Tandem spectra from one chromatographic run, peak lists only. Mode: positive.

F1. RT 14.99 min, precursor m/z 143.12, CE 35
**big peaks [over 33%]** 125.13
**mid-size peaks [8 to 33%]** 122.81
**small peaks [up to 8%]** 134.00, 122.13, 97.26, 108.53, 115.16, 131.07, 102.22, 107.52, 116.72, 131.78, 120.13, 142.91

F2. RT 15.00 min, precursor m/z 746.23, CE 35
**big peaks [over 33%]** 261.11
**mid-size peaks [8 to 33%]** 406.99, 416.91, 286.91, 370.85, 562.77, 680.72, 414.79
**small peaks [up to 8%]** 710.09, 584.14, 311.05, 712.89, 450.82, 322.19

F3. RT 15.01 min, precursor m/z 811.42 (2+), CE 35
**big peaks [over 33%]** 736.74, 680.22, 737.48
**mid-size peaks [8 to 33%]** 1165.52, 680.96, 788.35, 666.43, 793.64, 1066.42, 722.74
**small peaks [up to 8%]** 1222.47, 723.54, 1164.43, 728.45

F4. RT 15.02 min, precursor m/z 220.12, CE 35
**big peaks [over 33%]** 202.15, 90.24
**mid-size peaks [8 to 33%]** 184.14
**small peaks [up to 8%]** 174.17, 116.21, 72.19

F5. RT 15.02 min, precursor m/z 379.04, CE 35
**big peaks [over 33%]** 310.96
**mid-size peaks [8 to 33%]** 309.99

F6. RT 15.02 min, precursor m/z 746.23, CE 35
**big peaks [over 33%]** 261.09
**mid-size peaks [8 to 33%]** 406.73, 450.73, 388.97, 396.80, 710.25
**small peaks [up to 8%]** 310.99, 287.12, 370.85, 562.77, 703.18, 322.24, 674.60, 544.65

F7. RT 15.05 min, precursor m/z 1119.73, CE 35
**big peaks [over 33%]** 711.11, 1031.80, 1075.41
**mid-size peaks [8 to 33%]** 1020.87

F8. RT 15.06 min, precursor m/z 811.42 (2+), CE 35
**big peaks [over 33%]** 736.90, 680.19
**mid-size peaks [8 to 33%]** 680.94, 788.32, 1165.42, 666.35, 722.84, 1164.52, 789.07
**small peaks [up to 8%]** 793.59, 1222.56, 737.84, 1066.46, 1166.47

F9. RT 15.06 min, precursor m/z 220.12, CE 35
**big peaks [over 33%]** 202.16, 90.31
**mid-size peaks [8 to 33%]** 184.23
**small peaks [up to 8%]** 116.17, 174.27, 72.36

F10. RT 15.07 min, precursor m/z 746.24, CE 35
**big peaks [over 33%]** 261.04
**mid-size peaks [8 to 33%]** 450.77, 710.18, 370.81, 287.12, 680.42, 562.98
**small peaks [up to 8%]** 713.03, 414.87, 727.84, 406.30, 716.96, 397.16, 251.14

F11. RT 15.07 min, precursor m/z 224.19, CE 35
**big peaks [over 33%]** 207.24
**mid-size peaks [8 to 33%]** 206.24, 178.17
**small peaks [up to 8%]** 183.18, 121.20, 164.22, 165.04, 193.31, 212.16, 181.19, 215.63, 154.22, 182.58, 196.21

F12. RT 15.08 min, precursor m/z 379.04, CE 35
**big peaks [over 33%]** 310.95
**mid-size peaks [8 to 33%]** 310.01

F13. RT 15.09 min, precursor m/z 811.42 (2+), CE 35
**big peaks [over 33%]** 736.82, 680.36, 737.55
**mid-size peaks [8 to 33%]** 788.49, 1165.47, 666.16, 722.73, 1164.50, 1066.39, 793.39, 794.17, 1222.53
**small peaks [up to 8%]** 723.55, 728.08

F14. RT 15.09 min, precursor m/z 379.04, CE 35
**big peaks [over 33%]** 310.95, 310.09

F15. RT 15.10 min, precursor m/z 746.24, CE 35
**big peaks [over 33%]** 261.06
**mid-size peaks [8 to 33%]** 450.84, 311.22, 371.06, 389.06
**small peaks [up to 8%]** 414.87, 287.04, 656.15, 710.31, 397.23, 701.48, 416.87, 463.36, 548.19

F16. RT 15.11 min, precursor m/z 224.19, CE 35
**big peaks [over 33%]** 207.24, 206.27
**mid-size peaks [8 to 33%]** 183.06, 178.25, 215.07
**small peaks [up to 8%]** 165.19, 194.22, 203.84, 196.08, 175.27, 86.15, 193.11, 164.37, 150.31

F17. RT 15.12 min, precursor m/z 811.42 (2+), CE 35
**big peaks [over 33%]** 736.76, 680.21
**mid-size peaks [8 to 33%]** 737.45, 788.51, 1165.48, 680.96, 666.22, 722.81, 793.61, 1222.55, 1066.45
**small peaks [up to 8%]** 1164.50, 728.15, 1166.50

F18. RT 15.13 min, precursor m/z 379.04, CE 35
**big peaks [over 33%]** 311.03, 310.13

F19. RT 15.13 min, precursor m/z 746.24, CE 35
**big peaks [over 33%]** 261.04
**mid-size peaks [8 to 33%]** 734.20, 562.99, 656.99, 729.95, 450.82, 388.76, 406.49, 555.74, 725.22, 311.22, 534.49, 286.94, 370.90

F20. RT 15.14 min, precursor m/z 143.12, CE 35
**big peaks [over 33%]** 125.13
**mid-size peaks [8 to 33%]** 122.16, 122.83
**small peaks [up to 8%]** 97.18, 102.26, 115.26, 130.95, 71.33, 107.26, 101.28, 69.27, 87.39, 133.72, 134.33

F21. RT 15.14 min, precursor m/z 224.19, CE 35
**big peaks [over 33%]** 207.20
**mid-size peaks [8 to 33%]** 183.06, 165.11, 178.20, 206.17
**small peaks [up to 8%]** 203.26, 217.63, 179.47, 209.28, 175.06, 193.46, 162.11, 100.22, 98.53

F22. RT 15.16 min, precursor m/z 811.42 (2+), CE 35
**big peaks [over 33%]** 736.75, 680.19
**mid-size peaks [8 to 33%]** 737.37, 722.99, 1165.57, 788.31, 680.94, 666.22, 1164.71
**small peaks [up to 8%]** 793.53, 1166.66, 1222.61, 728.23, 788.94

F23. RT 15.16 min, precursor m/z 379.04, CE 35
**big peaks [over 33%]** 310.95
**mid-size peaks [8 to 33%]** 309.99

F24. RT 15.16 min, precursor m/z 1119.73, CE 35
**big peaks [over 33%]** 780.86, 1027.23, 785.92
**mid-size peaks [8 to 33%]** 666.98

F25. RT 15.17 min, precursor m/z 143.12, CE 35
**big peaks [over 33%]** 125.14
**mid-size peaks [8 to 33%]** 122.32, 102.05, 97.24
**small peaks [up to 8%]** 131.27, 115.30, 133.97, 83.24, 71.23, 107.13, 126.20, 114.67, 85.22, 111.32

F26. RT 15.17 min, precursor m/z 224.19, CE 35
**big peaks [over 33%]** 207.15
**mid-size peaks [8 to 33%]** 183.09, 165.17, 178.12, 206.21, 182.19, 196.33, 154.13
**small peaks [up to 8%]** 164.00, 203.26, 186.65, 179.86, 184.91, 188.34

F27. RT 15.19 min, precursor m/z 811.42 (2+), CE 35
**big peaks [over 33%]** 736.76, 680.19
**mid-size peaks [8 to 33%]** 737.43, 788.46, 1165.50, 680.89, 722.94, 793.56, 666.55, 1164.46, 1222.55
**small peaks [up to 8%]** 1066.31, 665.82, 1221.66

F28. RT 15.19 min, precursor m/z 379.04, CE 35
**big peaks [over 33%]** 310.93, 310.09

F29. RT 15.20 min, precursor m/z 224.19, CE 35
**big peaks [over 33%]** 207.14
**mid-size peaks [8 to 33%]** 206.16, 215.28
**small peaks [up to 8%]** 178.25, 193.11, 165.16, 183.05, 182.17, 159.00, 208.27, 153.34, 196.34, 203.25, 168.13

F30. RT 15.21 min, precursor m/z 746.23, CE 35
**big peaks [over 33%]** 261.11
**mid-size peaks [8 to 33%]** 450.93, 388.86, 562.49, 416.83, 674.46, 370.98, 406.38
**small peaks [up to 8%]** 728.01, 602.87, 686.40, 580.86, 568.80, 675.82

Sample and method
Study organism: Spinacia oleracea
Acquired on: LTQ-FT (Thermo Fisher Scientific)
Sample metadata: organism: Spinacia oleracea; tissue: leaf; cultivar: Nihon
Data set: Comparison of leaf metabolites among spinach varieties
